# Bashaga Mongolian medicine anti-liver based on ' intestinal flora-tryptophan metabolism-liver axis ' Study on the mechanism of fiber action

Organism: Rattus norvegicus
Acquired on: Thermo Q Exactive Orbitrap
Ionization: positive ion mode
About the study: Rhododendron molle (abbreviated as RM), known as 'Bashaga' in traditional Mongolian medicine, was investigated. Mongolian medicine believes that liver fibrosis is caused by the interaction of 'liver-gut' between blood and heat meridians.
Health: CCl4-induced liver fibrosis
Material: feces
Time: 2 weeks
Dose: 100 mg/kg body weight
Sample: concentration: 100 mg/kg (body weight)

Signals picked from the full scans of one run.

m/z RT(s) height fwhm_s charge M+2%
241.8837 4 1.0e6 8 - -
131.9299 4 9.5e5 54 - -
151.9375 4 2.7e5 67 - -
111.9687 11 1.4e6 11 - -
201.2406 19 7.2e5 9 - -
107.9508 30 7.0e5 54 - -
141.9527 32 4.0e5 30 - -
111.9687 37 1.3e6 22 - -
357.2784 37 2.2e5 17 - -
141.9541 39 2.7e5 22 - -
111.9687 56 1.4e6 28 - -
176.9594 56 1.3e6 67 - -
140.9513 56 1.2e6 37 - -
199.9753 56 7.2e5 67 - -
178.9907 56 5.7e5 69 - -
125.9864 56 5.4e5 61 - -
427.3570 58 2.8e5 9 - -
159.9622 58 2.4e5 13 - -
441.3726 58 2.3e5 9 - -
141.9527 61 4.1e5 17 - -
128.0138 69 1.4e6 8 - -
217.0044 69 1.3e6 8 - -
221.9306 69 1.2e6 15 - -
244.9467 69 8.6e5 15 - -
145.0094 69 7.5e5 15 - -
204.9281 69 5.8e5 13 - -
227.9443 69 5.7e5 13 - -
235.0147 69 4.4e5 8 - -
214.0045 69 4.0e5 10 - -
404.8936 69 3.3e5 10 - -
237.9082 69 3.0e5 10 - -
266.9109 69 2.9e5 13 - -
219.0012 69 2.5e5 8 - -
169.0458 71 2.7e6 10 - -
106.0044 71 2.5e6 10 - -
257.9769 71 2.4e6 8 - -
268.9476 71 2.4e6 8 - -
239.9665 71 2.3e6 8 - -
190.9887 71 2.3e6 8 - -
142.0350 71 2.2e6 10 - -
288.9553 71 2.1e6 10 1 -
156.0141 71 2.0e6 10 1 17
401.9395 71 2.0e6 6 - -
287.9591 71 1.8e6 8 - -
240.9528 71 1.7e6 8 - -
248.9003 71 1.7e6 13 - -
222.9786 71 1.7e6 8 - -
263.0097 71 1.6e6 10 1 -
402.9359 71 1.6e6 8 - -
123.0141 71 1.5e6 13 1 -
261.0052 71 1.5e6 8 1 -
258.9897 71 1.5e6 10 1 26
147.0251 71 1.4e6 8 - -
235.9736 71 1.4e6 10 1 26
141.0509 71 1.4e6 8 1 9
230.8897 71 1.4e6 13 - -
304.9688 71 1.2e6 10 1 43
318.9082 71 1.2e6 13 - -
372.9433 71 1.1e6 6 - -
258.9632 71 1.1e6 8 - -
330.9308 71 1.0e6 10 - -
270.9451 71 9.7e5 8 - -
124.0413 71 9.7e5 10 - -
416.9163 71 9.7e5 6 - -
269.9484 71 9.7e5 6 - -
272.9026 71 9.6e5 10 - -
300.8975 71 9.5e5 10 - -
174.0248 71 9.2e5 10 - -
302.9359 71 9.2e5 6 - -
230.9275 71 8.8e5 10 - -
120.9810 71 8.1e5 8 - -
245.9945 71 8.0e5 8 - -
162.9937 71 7.4e5 8 - -
214.9175 71 7.3e5 6 - -
214.9121 71 7.1e5 13 - -
167.0127 71 6.6e5 10 - -
348.9414 71 6.6e5 6 - -
260.0100 71 6.1e5 8 - -
284.9252 71 6.0e5 8 - -
191.9894 71 5.9e5 10 - -
246.9784 71 5.8e5 8 - -
192.9864 71 5.5e5 10 - -
332.9635 71 5.4e5 6 - -
320.9059 71 5.4e5 8 - -
259.9644 71 4.9e5 8 - -
248.9382 71 4.9e5 10 - -
176.9331 71 4.8e5 8 - -
171.0433 71 4.7e5 10 - -
242.9505 71 4.6e5 8 - -
260.9608 71 4.6e5 6 - -
296.9653 71 4.4e5 10 - -
290.9135 71 4.4e5 13 - -
319.9091 71 4.3e5 10 - -
233.9406 71 4.2e5 10 - -
301.8984 71 3.8e5 6 - -
204.9681 71 3.8e5 8 - -
165.0510 71 3.7e5 8 - -
251.9511 71 3.7e5 13 - -
317.9006 71 3.5e5 10 - -
334.8858 71 3.3e5 10 - -
